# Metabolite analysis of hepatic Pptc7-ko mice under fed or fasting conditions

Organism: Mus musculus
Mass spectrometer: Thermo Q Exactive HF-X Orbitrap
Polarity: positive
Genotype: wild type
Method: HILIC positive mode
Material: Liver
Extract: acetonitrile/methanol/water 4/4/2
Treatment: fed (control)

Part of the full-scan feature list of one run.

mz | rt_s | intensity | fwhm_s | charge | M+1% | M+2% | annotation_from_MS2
212.1182 | 187 | 1.4e7 | 15 | 1 | 15 | - |
137.0459 | 189 | 7.1e7 | 23 | 1 | 5 | - |
159.0278 | 189 | 1.2e7 | 23 | 1 | 6 | - |
274.2740 | 192 | 1.1e8 | 13 | 1 | 17 | - |
318.3002 | 200 | 5.1e6 | 13 | 1 | 22 | - |
246.2428 | 206 | 3.9e7 | 13 | 1 | 15 | 1 | C14H32NO2+
136.0482 | 212 | 4.2e6 | 25 | - | - | - |
114.0666 | 213 | 7.7e7 | 25 | 1 | 5 | - | C4H8N3O+
776.5126 | 213 | 7.2e6 | 24 | 1 | 53 | 14 |
130.1591 | 224 | 4.7e6 | 65 | 1 | 10 | - |
218.2114 | 228 | 3.5e7 | 16 | 1 | 13 | - |
212.1183 | 235 | 3.2e8 | 14 | 1 | 14 | 1 |
874.5644 | 235 | 1.1e7 | 12 | 1 | 59 | 20 |
213.1156 | 235 | 3.6e6 | 14 | 1 | 14 | - |
230.2479 | 248 | 3.4e6 | 123 | - | - | - |
353.1868 | 248 | 3.1e6 | 46 | 1 | 18 | - | C16H30N2NaO3S+
174.1853 | 254 | 4.8e6 | 15 | 1 | 11 | - |
331.2048 | 256 | 1.1e7 | 56 | - | - | - | C16H31N2O3S+
792.6052 | 275 | 4.0e6 | 13 | 1 | 55 | 15 |
130.1592 | 276 | 1.1e8 | 15 | 1 | 0 | - |
131.1625 | 276 | 9.9e6 | 14 | 1 | 4 | - |
230.2478 | 317 | 9.9e6 | 17 | 1 | 15 | 1 |
112.0509 | 343 | 3.2e6 | 29 | - | - | - | C4H6N3O+
218.2115 | 344 | 3.9e6 | 19 | - | - | - | C12H28NO2+
790.5372 | 381 | 5.9e6 | 26 | 1 | 50 | - |
288.2532 | 381 | 3.2e6 | 181 | 1 | 19 | - | Lauryl diethanolamide, C16H33NO3 [M+H]+
332.3158 | 384 | 4.2e6 | 15 | 1 | 21 | - | C19H42NO3+
792.5529 | 385 | 4.4e6 | 19 | 1 | 44 | 18 |
104.9927 | 389 | 3.4e6 | 32 | - | - | - |
764.5225 | 392 | 3.5e7 | 11 | 1 | 50 | 24 | PE 38:6, C43H74NO8P [M+H]+
663.4538 | 392 | 2.5e7 | 156 | 1 | 46 | 11 |
768.5535 | 392 | 1.3e7 | 16 | 1 | 46 | 14 |
786.5043 | 392 | 6.1e6 | 11 | 1 | 50 | - |
762.5055 | 392 | 3.6e6 | 14 | 1 | 44 | - | C41H74NNaO8P+
202.1801 | 392 | 3.2e6 | 28 | 1 | 11 | - |
318.3002 | 393 | 5.7e6 | 14 | 1 | 21 | 3 |
740.5225 | 397 | 1.2e7 | 12 | 1 | 46 | - | C41H75NO8P+
742.5367 | 407 | 4.2e6 | 13 | 1 | 45 | - | C41H77NO8P+
744.5535 | 407 | 4.0e6 | 8 | 1 | 45 | 16 |
716.5224 | 410 | 8.0e6 | 8 | 1 | 43 | 17 | PE 34:2, C39H74NO8P [M+H]+
304.2997 | 410 | 3.2e6 | 26 | 1 | 25 | - | C21H38N+
138.1277 | 413 | 5.7e6 | 58 | 1 | 11 | - | C9H16N+
291.0698 | 417 | 7.0e6 | 9 | 1 | 12 | - |
104.9927 | 417 | 5.7e6 | 33 | - | - | - |
137.0458 | 420 | 2.1e7 | 9 | 1 | 6 | - |
269.0879 | 420 | 5.9e6 | 10 | 1 | 12 | - |
86.0970 | 420 | 3.8e6 | 44 | 1 | 6 | - |
909.5456 | 420 | 3.0e6 | 4 | 1 | 57 | 25 |
299.2691 | 420 | 3.0e6 | 10 | 1 | 20 | - | C17H35N2O2+
627.5343 | 421 | 1.4e7 | 4 | 1 | 44 | 11 |
856.5816 | 421 | 5.5e6 | 9 | 1 | 50 | - | C48H84NNaO8P+
854.5676 | 421 | 4.8e6 | 7 | 1 | 59 | - | C48H82NNaO8P+
834.5998 | 421 | 5.5e7 | 7 | 1 | 51 | 18 | PC 40:6, C48H84NO8P [M+H]+
832.5842 | 421 | 3.9e7 | 8 | 1 | 50 | - | C46H84NNaO8P+
828.5510 | 421 | 2.1e7 | 10 | 1 | 52 | - |
830.5663 | 421 | 1.1e7 | 10 | 1 | 51 | - |
844.5257 | 421 | 3.1e6 | 10 | 1 | 61 | 36 | C46H80KNO8P+
820.5841 | 422 | 3.1e6 | 8 | - | - | - | C47H83NO8P+
806.5691 | 423 | 2.6e8 | 9 | - | - | - | C46H81NO8P+
810.6000 | 423 | 7.5e7 | 9 | 1 | 50 | - | PC 38:4, C46H84NO8P [M+H]+
808.5807 | 423 | 7.4e7 | 9 | - | - | - |
809.5862 | 424 | 2.8e7 | 9 | - | - | - |
796.5831 | 424 | 3.1e6 | 9 | - | - | - |
807.5726 | 426 | 1.3e8 | 9 | - | - | - |
782.5691 | 427 | 2.3e8 | 9 | 1 | 47 | - |
804.5521 | 427 | 2.2e7 | 10 | 1 | 54 | - |
812.6116 | 427 | 1.9e7 | 9 | 1 | 44 | 21 |
780.5522 | 428 | 5.2e7 | 11 | 1 | 49 | - | C42H80NNaO8P+
786.6000 | 428 | 1.2e8 | 8 | 1 | 48 | 15 | PC 36:2, C44H84NO8P [M+H]+
784.5828 | 428 | 9.4e7 | 7 | 1 | 42 | - |
778.5366 | 428 | 5.6e6 | 10 | 1 | 50 | - | C42H78NO8P [M+Na]+
756.5538 | 429 | 5.2e7 | 8 | 1 | 43 | - |
772.5840 | 429 | 5.9e6 | 7 | 1 | 48 | 23 | C43H83NO8P+
758.5694 | 430 | 4.1e8 | 8 | 1 | 46 | - | C42H81NO8P+
732.5537 | 431 | 2.8e7 | 7 | 1 | 48 | - |
730.5382 | 431 | 8.1e6 | 7 | 1 | 42 | - | C40H77NO8P+
796.5247 | 431 | 6.0e6 | 5 | 1 | 46 | - | C42H80KNO8P+
744.5545 | 431 | 4.5e6 | 6 | 1 | 37 | - | C41H78NO8P [M+H]+
754.5375 | 431 | 4.0e6 | 10 | 1 | 54 | - |
734.5686 | 431 | 1.8e7 | 7 | 1 | 42 | 11 |
116.1073 | 432 | 4.0e6 | 11 | - | - | - | C6H14NO+
247.1666 | 435 | 6.6e6 | 8 | 1 | 14 | - |
102.0918 | 435 | 3.6e6 | 9 | 1 | 7 | - | C5H12NO+
750.5224 | 436 | 6.3e6 | 7 | 1 | 51 | - |
88.0763 | 437 | 2.8e7 | 7 | 1 | 5 | - |
118.1229 | 437 | 1.1e7 | 6 | 1 | 6 | - | C6H16NO+
120.0810 | 437 | 3.8e6 | 6 | 1 | 8 | - |
86.0970 | 438 | 5.2e6 | 14 | - | - | - |
129.1024 | 438 | 5.1e6 | 6 | 1 | 7 | - |
426.3577 | 438 | 4.4e6 | 6 | 1 | 28 | - | C25H48NO4+
854.5675 | 440 | 8.6e6 | 4 | 1 | 53 | - | C48H82NO8P [M+Na]+
832.5843 | 441 | 5.2e7 | 3 | 1 | 50 | - |
856.5819 | 441 | 1.0e7 | 4 | 1 | 49 | 25 |
834.5997 | 441 | 6.7e7 | 3 | 1 | 51 | 18 | PC 40:6, C48H84NO8P [M+H]+
830.5665 | 441 | 1.7e7 | 4 | 1 | 49 | - |
820.5839 | 441 | 4.1e6 | 3 | 1 | 53 | 15 | C47H83NO8P+
806.5692 | 442 | 3.6e8 | 3 | 1 | 51 | 25 |
810.6000 | 442 | 9.4e7 | 4 | 1 | 48 | 19 | PC 38:4, C46H84NO8P [M+H]+
828.5511 | 442 | 3.7e7 | 4 | 1 | 51 | - |
844.5253 | 442 | 5.8e6 | 4 | 1 | 52 | 28 |
796.5834 | 442 | 3.7e6 | 4 | 1 | 41 | - |
782.5692 | 443 | 2.5e8 | 3 | 1 | 48 | - | C42H82NNaO8P+
804.5521 | 443 | 3.3e7 | 4 | 1 | 53 | - |
820.5242 | 443 | 3.7e6 | 3 | 1 | 53 | - | C42H81KNNaO8P+
802.5356 | 444 | 4.0e6 | 3 | 1 | 61 | - |
786.5997 | 445 | 1.0e8 | 4 | 1 | 46 | 16 | PC 36:2, C44H84NO8P [M+H]+
756.5536 | 446 | 4.3e7 | 4 | 1 | 44 | - | C42H78NO8P [M+H]+
778.5362 | 446 | 5.0e6 | 6 | 1 | 55 | - | C42H78NO8P [M+Na]+
772.5840 | 446 | 4.9e6 | 3 | 1 | 41 | 22 | C43H83NO8P+
758.5692 | 446 | 4.2e8 | 3 | 1 | 46 | - | C42H81NO8P+
780.5519 | 446 | 5.2e7 | 6 | 1 | 50 | - | C42H80NNaO8P+
796.5246 | 446 | 7.0e6 | 4 | 1 | 51 | - |
744.5540 | 447 | 4.0e6 | 3 | 1 | 58 | - | C41H78NO8P [M+H]+
732.5536 | 447 | 2.9e7 | 3 | 1 | 45 | - |
734.5685 | 447 | 1.6e7 | 3 | 1 | 43 | 12 |
730.5381 | 447 | 8.4e6 | 3 | 1 | 43 | - | C40H77NO8P+
754.5366 | 447 | 5.6e6 | 4 | 1 | 42 | - |
199.9990 | 449 | 1.0e7 | 17 | 1 | 7 | 1 |
165.0509 | 449 | 9.1e6 | 38 | 1 | 4 | 14 |
181.0284 | 450 | 2.0e7 | 37 | - | - | - |
199.0012 | 450 | 6.0e6 | 14 | - | - | - |
222.0549 | 450 | 4.0e6 | 35 | 1 | 9 | - |
222.0050 | 451 | 5.0e6 | 19 | 1 | 7 | - |
262.9815 | 452 | 3.0e6 | 17 | 1 | 7 | - |
268.9983 | 459 | 4.1e6 | 16 | - | - | - |
104.9927 | 460 | 1.3e7 | 18 | 1 | 2 | - |
186.9954 | 460 | 7.6e6 | 17 | - | - | - |
146.0189 | 460 | 5.4e6 | 18 | - | - | - |
158.1540 | 463 | 6.8e6 | 5 | 1 | 10 | - |
426.3577 | 465 | 1.2e7 | 3 | 1 | 26 | - | C25H48NO4+
424.3420 | 467 | 1.1e7 | 3 | 1 | 28 | - | C25H46NO4+
176.1281 | 467 | 8.3e6 | 5 | 1 | 9 | - |
400.3421 | 468 | 2.2e7 | 3 | 1 | 26 | 3 | C23H46NO4+
135.0029 | 469 | 1.7e7 | 10 | 1 | 4 | 1 |
398.3264 | 469 | 1.7e7 | 3 | 1 | 25 | - | C23H44NO4+
721.5069 | 469 | 1.1e7 | 26 | 1 | 50 | 12 |
663.4537 | 469 | 7.7e6 | 30 | 1 | 44 | 11 |
382.2949 | 469 | 7.2e6 | 3 | 1 | 24 | - | CAR 15:2, C22H39NO4 [M+H]+
568.3397 | 469 | 4.4e6 | 7 | 1 | 34 | 8 | LPC 22:6, C30H50NO7P [M+H]+
396.3107 | 469 | 3.1e6 | 3 | 1 | 26 | - | C23H42NO4+
164.0562 | 470 | 3.5e6 | 6 | - | - | - |
372.3107 | 471 | 1.6e7 | 3 | 1 | 23 | 3 |
370.2950 | 471 | 5.5e6 | 4 | 1 | 22 | - |
524.3712 | 473 | 1.2e7 | 9 | 1 | 29 | 5 | LPC 18:0, C26H54NO7P [M+H]+
546.3534 | 473 | 3.9e6 | 7 | 1 | 31 | 6 |
703.5746 | 474 | 5.8e6 | 4 | 1 | 43 | 11 |
118.1229 | 474 | 5.2e6 | 8 | 1 | 7 | - | C6H16NO+
522.3560 | 474 | 4.7e6 | 11 | 1 | 30 | - |
454.2927 | 474 | 4.5e6 | 3 | 1 | 22 | 3 | LPE 16:0, C21H44NO7P [M+H]+
160.1332 | 474 | 3.3e6 | 5 | 1 | 8 | - | C8H18NO2+
520.3401 | 475 | 1.3e7 | 11 | 1 | 28 | - | LPC 18:2, C26H50NO7P [M+H]+
542.3220 | 475 | 4.2e6 | 10 | 1 | 28 | - | C26H50NO7P [M+Na]+
496.3398 | 475 | 5.3e7 | 4 | 1 | 28 | 5 | LPC 16:0, C24H50NO7P [M+H]+
518.3220 | 475 | 1.6e7 | 4 | 1 | 27 | - | LPC 16:0, C24H50NO7P [M+Na]+
104.9927 | 477 | 1.3e7 | 9 | 1 | 2 | - |
186.9954 | 477 | 7.4e6 | 9 | 1 | 4 | - |
146.0188 | 477 | 5.1e6 | 9 | - | - | - |
268.9983 | 477 | 3.7e6 | 9 | - | - | - |
222.0049 | 477 | 3.6e6 | 10 | - | - | - |
150.0947 | 478 | 5.9e6 | 5 | 1 | 6 | 4 | C6H16NOS+
568.3399 | 478 | 5.0e6 | 3 | 1 | 30 | 8 | LPC 22:6, C30H50NO7P [M+H]+
544.3397 | 479 | 8.9e6 | 3 | 1 | 32 | - |
316.2482 | 480 | 6.7e6 | 2 | 1 | 17 | - | CAR 10:0, C17H33NO4 [M+H]+
522.3560 | 480 | 5.8e6 | 4 | 1 | 29 | - |
116.1073 | 480 | 4.0e6 | 7 | 1 | 8 | - | C6H14NO+
520.3400 | 481 | 1.6e7 | 3 | 1 | 28 | - | LPC 18:2, C26H50NO7P [M+H]+
314.2324 | 481 | 9.8e6 | 3 | 1 | 17 | - | CAR 10:1, C17H31NO4 [M+H]+
568.3400 | 484 | 6.3e6 | 3 | 1 | 35 | 6 | LPC 22:6, C30H50NO7P [M+H]+
144.9822 | 484 | 3.9e6 | 5 | 1 | 4 | 43 |
544.3396 | 485 | 1.0e7 | 5 | 1 | 29 | - | LPC 20:4, C28H50NO7P [M+H]+
220.1180 | 485 | 3.7e6 | 6 | 1 | 10 | - | pantothenic acid, C9H17NO5 [M+H]+
524.3712 | 486 | 4.0e7 | 3 | 1 | 29 | 6 | LPC 18:0, C26H54NO7P [M+H]+
358.2587 | 486 | 4.2e6 | 2 | 1 | 22 | - |
522.3560 | 487 | 1.5e7 | 3 | 1 | 29 | - | LPC 18:1, C26H52NO7P [M+H]+
288.2169 | 487 | 1.2e7 | 3 | 1 | 16 | 1 |
721.5068 | 487 | 8.5e6 | 13 | 1 | 48 | - |
546.3537 | 487 | 7.5e6 | 3 | 1 | 30 | 5 | LPC 18:0, C26H54NO7P [M+Na]+
520.3402 | 488 | 5.2e7 | 2 | 1 | 28 | - | LPC 18:2, C26H50NO7P [M+H]+
542.3220 | 488 | 1.5e7 | 3 | 1 | 30 | - | C26H50NO7P [M+Na]+
496.3399 | 489 | 2.0e8 | 3 | 1 | 27 | 5 | LPC 16:0, C24H50NO7P [M+H]+
518.3220 | 489 | 6.7e7 | 3 | 1 | 28 | - | LPC 16:0, C24H50NO7P [M+Na]+
104.1074 | 489 | 9.1e6 | 18 | 1 | 6 | - | C5H14NO [M]+
534.2957 | 489 | 4.5e6 | 3 | 1 | 28 | 7 |
268.9983 | 489 | 3.9e6 | 58 | 1 | 6 | - |
494.3243 | 490 | 4.4e6 | 3 | 1 | 27 | - |
146.0189 | 490 | 4.6e6 | 61 | 1 | 5 | - |
166.0863 | 492 | 3.2e7 | 9 | 1 | 10 | - | C9H12NO2+
120.0810 | 492 | 8.8e6 | 9 | 1 | 9 | - | C8H10N+
210.0501 | 492 | 3.0e6 | 6 | 1 | 9 | - |
118.1229 | 497 | 1.1e7 | 7 | 1 | 6 | - | C6H16NO+
129.1024 | 498 | 3.6e6 | 34 | 1 | 7 | - | C6H13N2O+
260.1856 | 501 | 1.0e7 | 4 | 1 | 14 | 2 |
132.1021 | 503 | 8.4e7 | 6 | 1 | 7 | - |
86.0970 | 503 | 1.9e7 | 7 | 1 | 6 | - |
176.0658 | 503 | 8.4e6 | 7 | 1 | 6 | - |
74.0719 | 503 | 1.2e7 | 4 | 1 | 2 | - |
88.0762 | 504 | 1.4e7 | 7 | 1 | 5 | - |
160.0756 | 505 | 4.4e6 | 3 | 1 | 11 | - |
132.1131 | 507 | 5.2e6 | 3 | 1 | 5 | - |
188.0705 | 512 | 5.3e6 | 5 | 1 | 11 | - |
205.0971 | 513 | 1.0e7 | 5 | 1 | 11 | 1 | C11H13N2O2+
116.1073 | 513 | 4.5e6 | 5 | 1 | 6 | - | C6H14NO+
246.1699 | 513 | 3.9e6 | 5 | 1 | 13 | - |
134.1176 | 514 | 7.6e6 | 12 | 1 | 7 | - | C6H16NO2+
101.0714 | 514 | 3.2e6 | 3 | 1 | 5 | - | C4H9N2O+
186.9954 | 519 | 6.9e6 | 60 | - | - | - |
104.9927 | 519 | 1.2e7 | 61 | - | - | - |
116.1074 | 521 | 4.6e6 | 5 | 1 | 7 | - | C6H14NO+
165.0509 | 530 | 1.1e7 | 86 | - | - | - |
232.1544 | 532 | 5.4e7 | 5 | 1 | 12 | 1 | C11H22NO4+
254.1362 | 532 | 5.2e6 | 5 | 1 | 13 | - |
150.0584 | 532 | 1.2e7 | 6 | 1 | 5 | 5 | Methionine, C5H11NO2S [M+H]+
262.9815 | 537 | 4.1e6 | 32 | - | - | - |
181.0284 | 540 | 2.8e7 | 61 | 1 | 7 | - |
222.0050 | 541 | 7.0e6 | 34 | - | - | - |
222.0549 | 541 | 4.8e6 | 42 | - | - | - |
144.1020 | 543 | 5.2e7 | 7 | 1 | 8 | - |
202.1550 | 543 | 3.4e6 | 6 | 1 | 10 | - | C9H20N3O2+
132.1020 | 544 | 9.6e6 | 6 | 1 | 7 | - | C6H14NO2+
148.1332 | 544 | 2.0e7 | 7 | 1 | 8 | - | C7H18NO2+
265.1116 | 548 | 2.4e7 | 6 | 1 | 11 | 5 | C12H17N4OS+
122.0714 | 548 | 7.1e6 | 6 | 1 | 6 | - | C6H8N3+
203.0525 | 548 | 6.5e6 | 5 | - | - | - |
177.1345 | 550 | 8.9e6 | 6 | 1 | 6 | - |
176.1393 | 551 | 1.5e7 | 7 | 1 | 7 | - | C7H18N3O2+
140.0683 | 553 | 4.2e8 | 8 | 1 | 6 | - |
156.0420 | 553 | 2.8e7 | 7 | 1 | 5 | 8 |
181.0946 | 553 | 7.2e6 | 7 | 1 | 8 | - |
118.0866 | 553 | 5.3e8 | 7 | 1 | 6 | - |
257.1470 | 553 | 1.8e8 | 4 | 1 | 11 | 1 | C10H22N2NaO4+
235.1651 | 553 | 1.2e7 | 4 | 1 | 11 | - | C10H23N2O4+
72.0814 | 554 | 4.3e6 | 6 | - | - | - |
221.1859 | 556 | 1.3e7 | 4 | 1 | 10 | - |
104.1075 | 559 | 7.6e8 | 11 | 1 | 6 | - | C5H14NO [M]+
105.1044 | 559 | 3.3e6 | 11 | - | - | - |
160.0369 | 559 | 5.2e7 | 5 | 1 | 7 | - | C7H7NNaO2+
138.0550 | 559 | 2.0e7 | 5 | 1 | 7 | - | C7H8NO2+
203.0525 | 561 | 2.3e7 | 9 | 1 | 7 | - |
218.1386 | 563 | 3.2e7 | 6 | 1 | 10 | 1 |
134.1176 | 564 | 1.3e7 | 6 | 1 | 6 | - | C6H16NO2+
182.0811 | 564 | 1.0e7 | 4 | 1 | 10 | - | Tyrosine, C9H11NO3 [M+H]+
211.0689 | 568 | 5.9e6 | 5 | 1 | 7 | - |
189.0869 | 568 | 3.3e6 | 5 | 1 | 10 | - | Aceglutamide, C7H12N2O4 [M+H]+
130.0864 | 569 | 4.3e6 | 5 | 1 | 6 | - | C6H12NO2+
138.0550 | 577 | 1.5e7 | 5 | 1 | 8 | - | 3-Pyridylacetic acid, C7H7NO2 [M+H]+
137.0710 | 577 | 1.1e7 | 9 | 1 | 8 | - | 1-Methylnicotinamide, C7H9N2O [M]+
160.0369 | 577 | 3.4e6 | 6 | 1 | 9 | - | C7H7NNaO2+
104.9927 | 580 | 5.2e6 | 30 | 1 | 3 | - |
198.0873 | 582 | 4.8e6 | 7 | - | - | - | N-Acetylhistidine, C8H11N3O3 [M+H]+
174.1237 | 583 | 3.2e6 | 7 | 1 | 7 | - | C7H16N3O2+
204.1343 | 583 | 9.8e6 | 7 | 1 | 8 | 1 | C8H18N3O3+
104.0712 | 584 | 5.1e7 | 5 | 1 | 5 | 1 |
116.0711 | 586 | 1.5e8 | 5 | 1 | 0 | - |
117.0743 | 586 | 8.6e6 | 5 | 1 | 7 | 1 |
70.0659 | 586 | 7.1e6 | 5 | 1 | 5 | - |
183.0435 | 588 | 8.5e6 | 4 | 1 | 5 | 5 |
297.1446 | 588 | 3.5e6 | 7 | 1 | 14 | 2 | C14H21N2O5+
141.0660 | 591 | 4.7e7 | 5 | 1 | 7 | - |
123.0555 | 591 | 7.9e6 | 5 | 1 | 7 | - |
245.1609 | 591 | 4.5e6 | 6 | 1 | 11 | - | C10H21N4O3+
262.1650 | 593 | 2.3e7 | 5 | 1 | 13 | 1 | CAR 5:0;O, C12H23NO5 [M+H]+
167.0737 | 593 | 3.3e6 | 9 | 1 | 7 | 4 |
247.0578 | 598 | 3.7e6 | 5 | 1 | 6 | 2 |
786.1647 | 599 | 3.3e6 | 5 | 1 | 33 | 9 |
106.0867 | 599 | 1.9e7 | 10 | 1 | 4 | - | C4H12NO2+
146.0812 | 599 | 5.6e6 | 4 | 1 | 6 | - | C6H12NO3+
189.1234 | 599 | 4.9e6 | 4 | 1 | 9 | - |
88.0763 | 599 | 3.3e6 | 14 | 1 | 4 | - |
120.1022 | 603 | 5.4e6 | 6 | 1 | 5 | - | C5H14NO2+
143.0816 | 603 | 4.9e6 | 6 | 1 | 7 | - |
273.1080 | 603 | 4.5e6 | 5 | 1 | 11 | 1 | C11H17N2O6+
190.1186 | 603 | 4.2e6 | 5 | 1 | 9 | - |
127.0503 | 604 | 3.4e6 | 3 | - | - | - |
148.0039 | 605 | 8.8e6 | 7 | - | - | - |
302.0870 | 605 | 4.0e6 | 4 | 1 | 15 | - |
134.0812 | 605 | 4.0e6 | 4 | 1 | 6 | - | C5H12NO3+
108.0117 | 606 | 3.7e6 | 4 | - | - | - |
523.0481 | 606 | 3.1e6 | 7 | 1 | 14 | 20 |
398.0332 | 606 | 3.0e6 | 7 | 1 | 8 | 14 |
127.0214 | 607 | 5.1e6 | 7 | - | - | - |
85.0290 | 607 | 4.9e6 | 4 | - | - | - |
126.0222 | 608 | 6.6e8 | 6 | 1 | 0 | 5 | C2H8NO3S+
167.0485 | 608 | 6.1e7 | 6 | 1 | 4 | 5 | C4H11N2O3S+
127.0254 | 608 | 1.5e7 | 6 | - | - | - |
143.0485 | 608 | 1.3e7 | 6 | - | - | - |
108.0118 | 608 | 4.4e6 | 4 | - | - | - |
251.0366 | 608 | 9.3e7 | 5 | 1 | 4 | 9 |
501.0660 | 608 | 3.1e7 | 5 | 1 | 12 | 19 |
626.0807 | 608 | 2.3e7 | 5 | 1 | 17 | 25 |
751.0954 | 608 | 8.2e6 | 5 | 1 | 22 | 33 |
376.0511 | 608 | 8.0e6 | 5 | 1 | 10 | 11 |
876.1102 | 608 | 7.0e6 | 4 | 1 | 29 | 44 |
350.1015 | 609 | 8.1e6 | 4 | 1 | 14 | - |
85.0290 | 611 | 8.0e6 | 5 | 1 | 6 | - |
204.1232 | 611 | 9.2e8 | 8 | 1 | 10 | 1 | C9H18NO4+
372.0835 | 611 | 4.4e6 | 3 | 1 | 11 | - |
288.0747 | 612 | 6.8e7 | 5 | 1 | 8 | 4 |
574.0947 | 612 | 9.2e6 | 4 | 1 | 19 | 5 |
270.0640 | 612 | 4.2e6 | 5 | 1 | 8 | - | C8H16NO7S+
575.1421 | 613 | 3.8e6 | 4 | 1 | 20 | 9 |
148.0968 | 613 | 3.4e6 | 4 | 1 | 7 | - | C6H14NO3+
310.0566 | 613 | 4.0e6 | 5 | 1 | 9 | - |
259.0925 | 614 | 5.4e7 | 4 | 1 | 11 | 1 | C10H15N2O6+
385.1288 | 614 | 5.2e7 | 5 | 1 | 15 | 4 | S-adenosylhomocysteine, C14H20N6O5S [M+H]+
127.0504 | 614 | 5.3e6 | 4 | 1 | 5 | - |
136.0618 | 614 | 5.2e6 | 4 | 1 | 6 | - |
248.1493 | 614 | 4.1e7 | 6 | 1 | 12 | 1 | CAR 4:0;O, C11H21NO5 [M+H]+
120.1022 | 614 | 5.5e6 | 9 | 1 | 6 | - | C5H14NO2+
181.0284 | 616 | 4.8e6 | 30 | - | - | - |
106.0867 | 616 | 4.8e6 | 16 | - | - | - | C4H12NO2+
132.0657 | 618 | 3.0e7 | 5 | 1 | 0 | 1 |
350.1016 | 618 | 4.7e6 | 4 | 1 | 13 | 4 |
132.1020 | 618 | 6.2e6 | 8 | 1 | 8 | - | C6H14NO2+
130.0864 | 619 | 2.4e7 | 4 | 1 | 6 | - | C6H12NO2+
129.0661 | 619 | 4.1e7 | 4 | 1 | 6 | - | C5H9N2O2+
666.1323 | 619 | 9.4e6 | 4 | 1 | 26 | 6 |
175.1077 | 619 | 7.1e6 | 4 | 1 | 7 | - |
143.0816 | 619 | 6.2e6 | 9 | 1 | 7 | - |
120.0658 | 620 | 2.3e7 | 5 | 1 | 4 | - |
102.0554 | 620 | 3.5e6 | 5 | 1 | 4 | - |
204.0982 | 621 | 6.5e6 | 4 | 1 | 7 | 1 |
104.0711 | 622 | 2.5e7 | 5 | 1 | 5 | 1 |
133.0609 | 623 | 7.6e6 | 4 | 1 | 4 | - | C4H9N2O3+
90.0556 | 624 | 1.6e8 | 4 | 1 | 0 | - |
91.0588 | 624 | 6.1e6 | 4 | 1 | 13 | - |
131.0817 | 624 | 3.3e6 | 5 | - | - | - | C5H11N2O2+
190.1186 | 624 | 7.3e6 | 4 | 1 | 9 | - |
270.0641 | 626 | 1.3e7 | 7 | 1 | 9 | 4 |
310.0566 | 626 | 3.4e6 | 7 | 1 | 9 | - |
288.0747 | 627 | 1.7e7 | 6 | 1 | 8 | 5 | C8H18NO8S+
263.1462 | 628 | 7.6e6 | 4 | 1 | 11 | - | C8H19N6O4+
133.0739 | 628 | 6.9e6 | 6 | 1 | 3 | - |
322.1067 | 628 | 4.3e6 | 5 | 1 | 12 | - |
132.0770 | 629 | 5.7e8 | 6 | 1 | 5 | 1 |
248.1493 | 629 | 9.3e6 | 6 | 1 | 10 | - | C11H22NO5+
154.0587 | 629 | 5.8e6 | 4 | 1 | 5 | - |
362.2173 | 632 | 9.0e6 | 5 | 1 | 19 | 3 | C17H32NO7+
114.0665 | 632 | 3.6e6 | 14 | 1 | 5 | - |
129.0661 | 633 | 4.8e6 | 4 | 1 | 5 | - | C5H9N2O2+
252.0777 | 635 | 3.0e7 | 5 | 1 | 9 | 4 |
288.1012 | 635 | 9.5e6 | 5 | 1 | 11 | 4 | C11H18N3O4S+
481.1664 | 635 | 7.1e6 | 4 | 1 | 20 | 9 |
251.0696 | 635 | 3.0e6 | 5 | - | - | - |
230.0959 | 636 | 1.2e8 | 5 | 1 | 9 | 4 | C9H16N3O2S+
459.1841 | 636 | 1.1e7 | 3 | 1 | 20 | 7 |
186.1060 | 636 | 9.4e6 | 5 | 1 | 9 | 5 | C8H16N3S+
245.1067 | 636 | 6.4e6 | 5 | 1 | 11 | 4 | C9H17N4O2S+
268.0516 | 636 | 4.8e6 | 4 | 1 | 9 | 10 |
272.1240 | 636 | 3.2e6 | 5 | 1 | 13 | - |
457.1687 | 636 | 4.8e7 | 4 | 1 | 21 | 8 |
244.0751 | 636 | 7.3e6 | 5 | 1 | 4 | 4 |
261.1016 | 636 | 5.5e6 | 5 | 1 | 8 | 5 |
198.1238 | 637 | 6.4e6 | 4 | 1 | 9 | - |
312.1164 | 637 | 3.6e6 | 4 | 1 | 13 | - |
229.0881 | 637 | 3.2e6 | 5 | 2 | 19 | - |
118.0615 | 638 | 4.8e7 | 4 | 1 | 3 | - |
110.0275 | 638 | 4.4e7 | 4 | 1 | 2 | 5 |
160.0969 | 638 | 2.5e7 | 6 | 1 | 7 | 1 |
337.0998 | 638 | 1.3e7 | 3 | 1 | 12 | 9 |
267.1339 | 638 | 9.2e6 | 6 | 1 | 13 | - | C13H19N2O4+
166.0863 | 638 | 3.2e6 | 6 | 1 | 9 | - |
176.1030 | 638 | 3.1e7 | 4 | 1 | 7 | 2 |
560.0793 | 638 | 9.8e6 | 4 | 1 | 20 | - | C15H24N5O14P2+
88.0763 | 638 | 3.2e6 | 11 | - | - | - |
290.1346 | 639 | 3.5e7 | 4 | 1 | 11 | 1 |
309.1290 | 639 | 1.4e7 | 3 | 1 | 12 | 2 | C11H21N2O8+
138.0550 | 639 | 3.8e6 | 4 | 1 | 8 | - |
608.0890 | 640 | 1.0e7 | 3 | 1 | 18 | 5 |
204.0867 | 640 | 7.3e6 | 3 | 1 | 9 | - | C8H14NO5+
217.1296 | 640 | 6.1e6 | 4 | 1 | 9 | - |
186.0761 | 640 | 3.3e6 | 4 | 1 | 9 | - |
915.1726 | 641 | 4.6e6 | 4 | 1 | 27 | 15 |
101.0714 | 642 | 4.8e6 | 4 | - | - | - | C4H9N2O+
470.1440 | 642 | 4.7e6 | 6 | 1 | 22 | - | C16H28N3O11S+
308.0912 | 643 | 8.0e8 | 4 | 1 | 11 | 4 |
330.0728 | 643 | 2.0e7 | 7 | 1 | 11 | 4 |
615.1751 | 643 | 1.6e7 | 4 | 1 | 24 | 10 |
179.0485 | 643 | 1.0e7 | 5 | 1 | 6 | 6 |
233.0591 | 643 | 3.9e6 | 5 | 1 | 9 | - | C8H13N2O4S+
147.0765 | 644 | 5.4e8 | 5 | 1 | 6 | 1 | C5H10N2O3 [M+H]+
130.0501 | 644 | 2.4e8 | 5 | 1 | 6 | 1 |
84.0450 | 644 | 3.4e7 | 5 | 1 | 5 | - |
171.0764 | 644 | 1.9e7 | 5 | 1 | 8 | - | C7H11N2O3+
101.0714 | 644 | 5.6e6 | 4 | 1 | 6 | - | C4H9N2O+
148.0737 | 644 | 3.9e6 | 5 | 1 | 6 | - |
768.1225 | 645 | 3.9e6 | 4 | 1 | 25 | 7 | Coenzyme a, C21H36N7O16P3S [M+H]+
176.1281 | 646 | 5.6e6 | 5 | 1 | 8 | - | C8H18NO3+
132.0769 | 647 | 5.9e7 | 3 | 1 | 5 | 2 | C4H10N3O2+
129.0660 | 647 | 3.9e7 | 3 | 1 | 5 | - | C5H9N2O2+
190.1186 | 647 | 5.0e6 | 4 | 1 | 6 | - |
83.0610 | 647 | 4.0e6 | 5 | - | - | - |
104.0710 | 647 | 4.0e6 | 2 | - | - | - |
316.1755 | 648 | 2.0e7 | 5 | 1 | 16 | - | CAR 8:2;O2, C15H25NO6 [M+H]+
146.0926 | 649 | 5.6e8 | 5 | 1 | 6 | - | 4-guanidinobutanoic acid, C5H11N3O2 [M+H]+
147.0895 | 649 | 6.2e6 | 5 | 1 | 5 | - |
86.0607 | 649 | 3.4e6 | 5 | 1 | 3 | - |
318.1911 | 650 | 5.7e7 | 5 | 1 | 15 | 2 |
319.1500 | 650 | 5.8e6 | 4 | 1 | 14 | - |
104.0711 | 651 | 4.0e7 | 4 | 1 | 4 | - |
405.0096 | 651 | 2.3e7 | 5 | 1 | 10 | 4 | Uridine 5'-diphosphate, C9H14N2O12P2 [M+H]+
